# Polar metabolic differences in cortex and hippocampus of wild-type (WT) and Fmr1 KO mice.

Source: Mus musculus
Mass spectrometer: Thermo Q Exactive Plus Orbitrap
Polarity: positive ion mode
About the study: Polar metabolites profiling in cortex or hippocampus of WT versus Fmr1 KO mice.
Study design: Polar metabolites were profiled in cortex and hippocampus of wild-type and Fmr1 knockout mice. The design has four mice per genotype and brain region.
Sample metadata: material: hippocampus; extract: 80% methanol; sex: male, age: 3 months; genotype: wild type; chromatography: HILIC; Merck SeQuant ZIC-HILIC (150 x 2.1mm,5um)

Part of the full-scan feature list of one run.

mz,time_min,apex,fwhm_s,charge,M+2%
714.892,12.67,1.9e5,17,-,-
258.061,12.67,1.8e5,19,-,-
212.055,12.67,1.6e5,13,-,-
366.040,12.67,1.3e5,16,-,-
884.682,12.70,4.9e5,9,-,-
174.124,12.70,2.7e5,17,-,-
651.206,12.72,2.2e5,23,-,-
94.066,12.72,1.2e5,49,-,-
988.230,12.72,1.1e5,14,-,-
765.411,12.75,2.5e5,12,-,-
693.780,12.75,1.8e5,13,-,-
989.113,12.75,1.5e5,12,-,-
650.743,12.75,1.5e5,9,-,-
705.139,12.77,4.8e5,17,-,-
693.625,12.77,1.4e5,9,-,-
150.027,12.77,1.1e5,7,-,-
417.376,12.77,1.0e5,14,-,-
255.097,12.79,5.0e5,35,-,-
987.701,12.79,1.4e5,6,-,-
161.079,12.79,1.1e5,10,-,-
284.961,12.82,1.1e5,13,-,-
269.211,12.82,8.0e4,13,-,-
988.877,12.84,5.2e5,7,-,-
659.671,12.84,1.8e5,9,-,-
152.057,12.84,1.3e5,20,-,-
117.102,12.84,8.9e4,9,-,-
933.442,12.87,2.1e5,15,-,-
709.700,12.87,2.0e5,12,-,-
716.093,12.87,1.5e5,12,-,-
100.076,12.87,1.2e5,23,-,-
757.016,12.89,2.0e5,17,-,-
709.952,12.89,2.0e5,7,-,-
142.948,12.89,1.2e5,16,-,-
739.798,12.91,1.8e5,14,-,-
932.772,12.91,1.7e5,9,-,-
668.074,12.91,9.8e4,7,-,-
98.097,12.91,9.2e4,17,-,-
756.948,12.94,2.4e5,12,-,-
705.305,12.96,3.0e5,27,-,-
709.638,12.96,2.5e5,14,-,-
668.250,12.96,1.6e5,16,-,-
388.342,12.96,1.1e5,25,-,-
175.128,12.99,5.0e5,6,-,-
709.826,12.99,3.2e5,16,-,-
811.014,12.99,1.5e5,10,-,-
175.108,13.01,2.4e5,9,-,-
709.764,13.04,2.6e5,17,-,-
811.158,13.04,2.5e5,14,-,-
757.081,13.04,2.3e5,33,-,-
709.890,13.06,3.3e5,29,-,-
175.110,13.06,3.1e5,23,-,-
757.215,13.06,2.8e5,23,-,-
746.409,13.06,2.0e5,20,-,-
177.102,13.06,1.3e5,65,-,-
177.119,13.06,1.2e5,25,-,-
175.111,13.08,8.1e5,20,-,-
668.131,13.08,2.9e5,19,-,-
934.936,13.08,1.7e5,14,-,-
799.723,13.08,1.6e5,10,-,-
161.079,13.08,1.3e5,49,-,-
988.818,13.11,5.2e5,29,-,-
668.073,13.11,2.0e5,17,-,-
371.212,13.11,1.7e5,16,-,-
157.108,13.13,2.6e5,32,-,-
840.548,13.13,2.5e5,36,-,-
989.054,13.13,2.2e5,42,-,-
114.103,13.13,1.7e5,30,-,-
769.330,13.13,1.4e5,13,-,-
700.136,13.13,1.4e5,13,-,-
386.206,13.16,7.1e5,25,1,-
349.230,13.16,2.9e5,14,-,-
122.076,13.16,2.5e5,28,-,-
667.955,13.16,2.1e5,19,-,-
668.190,13.16,1.9e5,13,-,-
799.510,13.16,1.8e5,10,-,-
112.087,13.16,1.6e5,41,-,-
116.071,13.18,8.9e5,32,-,-
160.076,13.18,8.5e5,83,-,-
738.005,13.18,2.5e5,10,-,-
668.015,13.18,2.5e5,27,-,-
714.640,13.18,2.3e5,25,-,-
659.825,13.18,2.1e5,7,-,-
699.885,13.18,1.5e5,14,-,-
179.090,13.18,1.4e5,23,-,-
197.101,13.20,7.6e5,27,-,-
175.112,13.20,6.9e5,29,-,-
175.113,13.20,5.9e5,14,-,-
699.823,13.20,2.3e5,10,-,-
175.095,13.20,2.2e5,17,-,-
658.715,13.20,1.5e5,10,-,-
934.385,13.20,1.3e5,7,-,-
213.075,13.20,1.2e5,20,-,-
691.944,13.23,2.7e5,17,-,-
840.498,13.23,2.0e5,16,-,-
769.149,13.23,1.2e5,17,-,-
260.171,13.25,3.6e5,29,-,-
738.072,13.25,2.2e5,16,-,-
219.083,13.25,2.0e5,27,-,-
709.701,13.25,2.0e5,23,-,-
884.840,13.28,4.5e5,12,-,-
884.523,13.28,3.9e5,13,-,-
840.597,13.28,2.1e5,27,-,-
932.774,13.28,1.8e5,15,-,-
737.804,13.28,1.6e5,9,-,-
757.014,13.28,1.6e5,13,-,-
709.952,13.30,3.0e5,13,-,-
932.828,13.30,2.0e5,13,-,-
811.085,13.30,1.6e5,10,-,-
934.108,13.32,2.5e5,16,-,-
705.388,13.32,1.9e5,9,-,-
756.948,13.32,1.6e5,17,-,-
810.942,13.32,1.5e5,17,-,-
746.543,13.35,2.1e5,10,-,-
738.137,13.35,1.8e5,9,-,-
790.647,13.35,1.2e5,14,-,-
738.006,13.37,2.1e5,16,-,-
709.640,13.37,1.5e5,33,-,-
650.898,13.37,1.1e5,15,-,-
883.788,13.40,1.2e5,7,-,-
144.102,13.40,7.9e4,29,-,-
185.111,13.45,5.2e5,12,-,-
884.471,13.45,2.7e5,7,-,-
988.349,13.45,2.2e5,12,-,-
739.900,13.45,1.3e5,25,-,-
94.066,13.45,9.7e4,6,-,-
884.734,13.47,3.1e5,25,-,-
884.945,13.47,2.5e5,16,-,-
215.154,13.49,3.6e5,12,-,-
933.440,13.49,1.9e5,16,-,-
840.398,13.49,1.6e5,15,-,-
988.232,13.49,1.4e5,10,-,-
176.961,13.49,8.3e4,130,-,-
932.662,13.52,1.2e5,15,-,-
274.092,13.52,7.8e4,38,-,-
651.128,13.54,1.2e5,31,-,-
714.726,13.54,9.9e4,47,-,-
989.934,13.54,8.6e4,15,-,-
756.881,13.54,8.1e4,13,-,-
840.548,13.57,1.7e5,10,-,-
932.551,13.57,1.1e5,10,-,-
987.467,13.57,9.1e4,9,-,-
128.107,13.57,6.5e4,15,-,-
934.216,13.59,1.9e5,17,-,-
885.050,13.62,1.4e5,10,-,-
987.762,13.62,1.2e5,7,-,-
934.995,13.62,8.0e4,10,-,-
80.050,13.62,6.4e4,36,-,-
799.722,13.62,5.8e4,12,-,-
668.072,13.64,1.2e5,19,-,-
932.604,13.64,1.0e5,15,-,-
757.082,13.64,9.6e4,17,-,-
699.949,13.64,9.3e4,6,-,-
739.864,13.66,1.3e5,12,-,-
714.557,13.66,1.1e5,16,-,-
144.113,13.66,7.1e4,15,-,-
99.092,13.66,6.3e4,28,-,-
85.077,13.66,5.6e4,48,-,-
739.932,13.69,1.5e5,15,-,-
115.095,13.69,5.6e4,9,-,-
988.055,13.69,5.4e4,10,-,-
884.997,13.71,2.0e5,10,-,-
709.889,13.71,1.2e5,10,-,-
933.051,13.71,8.4e4,12,-,-
991.115,13.71,8.2e4,13,-,-
693.626,13.74,2.0e5,6,-,-
840.447,13.76,1.2e5,9,-,-
203.007,13.79,6.8e4,166,-,-
932.830,13.81,1.6e5,10,-,-
230.125,13.81,6.4e4,25,-,-
156.102,13.81,5.3e4,16,-,-
757.150,13.83,1.3e5,22,-,-
705.390,13.83,1.2e5,15,-,-
714.643,13.83,8.9e4,10,-,-
314.269,13.83,6.4e4,18,-,-
179.990,13.83,5.8e4,10,-,-
988.289,13.86,1.6e5,10,-,-
932.996,13.86,1.3e5,15,-,-
738.006,13.86,7.7e4,7,-,-
936.110,13.86,6.2e4,12,-,-
884.419,13.88,1.4e5,12,-,-
840.548,13.88,9.8e4,16,-,-
932.884,13.88,9.7e4,26,-,-
142.086,13.88,5.6e4,10,-,-
934.164,13.91,1.4e5,51,-,-
987.462,13.91,7.7e4,15,-,-
346.047,13.91,7.0e4,22,-,-
158.165,13.91,6.7e4,15,-,-
212.085,13.91,4.8e4,12,-,-
83.086,13.93,6.6e4,39,-,-
123.081,13.93,6.0e4,34,-,-
94.066,13.98,7.2e4,20,-,-
144.102,13.98,4.8e4,6,-,-
987.701,14.00,7.9e4,35,-,-
277.199,14.00,6.1e4,23,-,-
79.022,14.00,5.4e4,25,-,-
710.076,14.03,8.8e4,29,-,-
984.171,14.03,6.1e4,15,-,-
760.006,14.05,9.9e4,12,-,-
761.133,14.08,3.2e5,9,-,-
988.407,14.08,2.9e5,16,-,-
716.537,14.08,2.2e5,19,-,-
716.656,14.08,2.2e5,13,-,-
716.716,14.08,2.0e5,18,-,-
811.741,14.08,1.9e5,9,3,-
737.938,14.08,8.1e4,10,-,-
716.359,14.08,6.7e4,6,-,-
128.107,14.08,6.5e4,16,-,-
716.480,14.10,2.0e5,9,-,-
869.936,14.10,1.3e5,23,-,-
870.150,14.10,1.1e5,19,-,-
716.298,14.10,1.0e5,16,-,-
761.196,14.13,3.3e5,18,1,-
761.508,14.13,2.4e5,13,-,-
812.276,14.13,2.1e5,6,1,-
761.071,14.13,1.9e5,19,2,-
762.321,14.13,1.8e5,7,-,-
716.597,14.13,1.7e5,12,-,-
870.009,14.13,1.4e5,16,-,-
869.866,14.13,1.3e5,22,-,-
988.289,14.13,9.1e4,20,-,-
761.259,14.15,4.7e5,16,-,-
811.876,14.15,2.7e5,18,3,-
811.810,14.15,2.2e5,18,3,-
813.210,14.15,2.1e5,15,-,-
840.450,14.15,1.7e5,9,-,-
676.899,14.15,9.7e4,23,-,-
932.664,14.15,8.7e4,10,-,-
811.678,14.15,7.1e4,7,-,-
761.384,14.17,4.6e5,15,-,-
811.943,14.17,4.2e5,15,-,-
813.077,14.17,1.4e5,25,-,-
812.341,14.17,1.2e5,16,-,-
716.421,14.17,1.2e5,16,-,-
810.741,14.17,1.2e5,12,-,-
870.080,14.17,1.1e5,7,-,-
762.697,14.17,7.1e4,13,-,-
812.008,14.20,3.2e5,18,-,-
761.321,14.20,3.1e5,15,-,-
933.608,14.20,3.1e5,28,-,-
813.143,14.20,1.7e5,20,-,-
716.832,14.20,1.2e5,15,-,-
184.181,14.20,6.2e4,26,-,-
102.055,14.20,5.6e4,104,-,-
884.736,14.22,3.1e5,7,-,-
761.633,14.22,1.2e5,29,-,-
762.511,14.22,1.2e5,16,-,-
871.222,14.22,1.1e5,19,-,-
762.261,14.22,1.1e5,19,-,-
761.447,14.25,3.5e5,13,-,-
989.056,14.25,1.4e5,15,-,-
761.696,14.25,1.3e5,15,-,-
989.113,14.27,1.6e5,9,-,-
217.107,14.32,5.8e4,15,-,-
840.649,14.34,6.6e4,9,-,-
112.112,14.34,5.3e4,10,-,-
219.174,14.34,4.5e4,16,-,-
700.009,14.37,6.9e4,12,-,-
987.583,14.37,6.6e4,22,-,-
166.086,14.37,5.3e4,13,-,-
934.164,14.39,1.2e5,6,-,-
177.958,14.42,5.2e4,29,-,-
840.448,14.44,1.7e5,7,-,-
884.997,14.44,1.3e5,13,-,-
715.999,14.44,1.3e5,12,-,-
932.885,14.44,8.7e4,15,-,-
138.055,14.44,5.4e4,23,-,-
147.065,14.47,5.1e4,45,-,-
710.076,14.49,8.8e4,10,-,-
172.112,14.52,7.3e4,18,-,-
112.051,14.52,6.1e4,12,-,-
136.084,14.52,5.5e4,26,-,-
215.154,14.54,9.4e5,6,-,-
185.111,14.54,9.0e5,7,-,-
183.186,14.54,1.9e5,9,-,-
112.095,14.54,7.3e4,66,-,-
125.107,14.54,6.2e4,45,-,-
106.087,14.54,5.0e4,10,-,-
884.840,14.56,2.0e5,12,-,-
693.656,14.56,8.2e4,12,-,-
162.112,14.56,6.5e4,29,-,-
134.118,14.61,4.4e4,23,-,-
934.164,14.64,9.6e4,9,-,-
184.181,14.64,5.7e4,96,-,-
933.553,14.66,3.9e5,7,-,-
170.118,14.66,4.4e4,16,-,-
691.943,14.71,5.9e4,9,-,-
144.102,14.71,5.0e4,19,-,-
934.219,14.76,1.0e5,12,-,-
172.133,14.76,5.2e4,34,-,-
95.050,14.78,4.4e4,13,-,-
314.269,14.81,5.3e4,70,-,-
145.134,14.83,4.5e4,13,-,-
840.399,14.88,1.0e5,22,-,-
932.772,14.88,6.5e4,25,-,-
138.055,14.88,5.8e4,45,-,-
232.169,14.88,5.0e4,13,-,-
840.449,14.90,1.1e5,12,-,-
158.083,14.90,7.9e4,19,-,-
112.051,14.90,7.6e4,34,-,-
85.077,14.90,5.2e4,63,-,-
186.185,14.90,3.9e4,10,-,-
884.892,14.95,1.8e5,12,-,-
988.996,14.95,9.8e4,31,-,-
134.118,14.95,4.3e4,9,-,-
116.062,14.98,5.0e4,57,-,-
177.958,14.98,4.9e4,94,-,-
884.419,15.00,5.1e4,6,-,-
253.216,15.03,4.0e4,6,-,-
166.123,15.03,3.7e4,12,-,-
118.091,15.05,5.4e4,63,-,-
213.094,15.05,4.5e4,9,-,-
106.087,15.05,4.4e4,22,-,-
139.050,15.05,4.0e4,9,-,-
884.682,15.08,2.4e5,29,-,-
840.499,15.08,1.1e5,26,-,-
933.551,15.10,2.1e5,23,-,-
111.117,15.10,7.0e4,26,-,-
933.443,15.15,7.2e4,23,-,-
145.108,15.15,6.5e4,23,-,-
99.092,15.15,6.5e4,48,-,-
840.602,15.15,4.6e4,6,-,-
705.055,15.17,7.2e4,10,-,-
987.762,15.17,4.9e4,16,-,-
144.102,15.17,4.8e4,42,-,-
95.050,15.17,4.1e4,15,-,-
172.133,15.20,5.6e4,32,-,-
126.091,15.20,4.6e4,26,-,-
933.997,15.22,2.4e5,25,-,-
884.944,15.22,1.4e5,19,-,-
884.892,15.22,1.4e5,12,-,-
219.174,15.22,4.4e4,9,-,-
765.378,15.25,5.4e4,12,-,-
203.052,15.27,4.3e4,12,-,-
124.076,15.29,4.7e4,20,-,-
988.877,15.32,2.7e5,19,-,-
884.471,15.32,1.4e5,19,-,-
163.075,15.32,4.8e4,47,-,-
186.114,15.32,4.0e4,15,-,-
232.169,15.34,4.4e4,18,-,-
101.116,15.34,4.0e4,29,-,-
884.524,15.37,2.1e5,10,-,-
621.443,15.37,4.9e4,10,-,-
145.134,15.37,4.8e4,9,-,-
193.095,15.39,4.1e4,53,-,-
118.091,15.42,5.3e4,28,-,-
160.170,15.44,5.2e4,37,-,-
152.107,15.44,4.5e4,20,-,-
183.102,15.44,4.2e4,10,-,-
125.038,15.44,3.9e4,12,-,-
988.289,15.47,5.4e4,18,-,-
274.092,15.47,4.4e4,15,-,-
96.958,15.47,3.9e4,22,-,-
119.086,15.49,6.9e5,234,-,-
932.830,15.49,5.2e4,10,-,-
212.106,15.49,4.6e4,9,-,-
122.071,15.49,4.5e4,15,-,-
255.232,15.49,4.0e4,13,-,-
988.466,15.51,2.3e5,10,-,-
219.174,15.51,4.6e4,22,-,-
934.163,15.54,1.1e5,28,-,-
126.091,15.54,3.9e4,16,-,-
297.242,15.56,4.0e4,10,-,-
932.885,15.59,8.3e4,28,-,-
693.654,15.59,8.1e4,18,-,-
739.799,15.59,6.6e4,19,-,-
188.129,15.59,4.4e4,31,-,-
253.216,15.61,4.9e4,23,-,-
172.112,15.61,4.2e4,15,-,-
988.996,15.64,1.4e5,25,-,-
987.642,15.64,6.3e4,13,-,-
181.122,15.64,3.7e4,6,-,-
222.112,15.66,5.4e4,22,-,-
251.200,15.66,4.9e4,47,-,-
124.076,15.66,4.6e4,18,-,-
258.242,15.68,4.8e4,18,-,-
169.086,15.68,4.4e4,15,-,-
99.092,15.71,5.9e4,12,-,-
932.937,15.71,5.4e4,12,2,-
75.056,15.71,4.0e4,23,-,-
130.123,15.73,4.9e4,42,-,-
192.138,15.73,4.9e4,18,-,-
120.024,15.73,4.6e4,26,-,-
933.941,15.76,2.6e5,9,-,-
988.466,15.78,1.8e5,35,-,-
187.096,15.78,4.7e4,57,-,-
884.892,15.81,1.1e5,19,-,-
933.884,15.83,3.4e5,9,-,-
118.091,15.83,4.9e4,13,-,-
884.418,15.85,7.9e4,10,-,-
119.086,15.88,7.2e5,23,-,-
133.086,15.88,3.5e4,13,-,-
934.053,15.93,2.2e5,13,-,-
240.142,15.93,5.2e4,76,-,-
176.961,15.95,4.3e4,19,-,-
142.159,15.98,3.9e4,13,-,-
107.086,15.98,3.9e4,28,-,-
297.242,16.00,3.7e4,12,-,-
933.996,16.03,2.0e5,12,-,-
112.076,16.05,3.6e4,12,-,-
74.099,16.07,5.4e4,32,-,-
933.439,16.10,7.5e4,15,-,-
118.083,16.10,4.5e4,9,-,-
288.955,16.15,5.3e4,13,-,-
164.128,16.15,4.5e4,18,-,-
144.102,16.15,4.4e4,19,-,-
934.162,16.17,1.3e5,10,-,-
105.074,16.17,5.0e4,99,-,-
99.092,16.20,5.3e4,18,-,-
709.933,16.22,5.9e4,12,-,-
169.086,16.27,4.1e4,9,-,-
119.086,16.29,7.8e5,22,-,-
118.091,16.32,5.9e4,23,-,-
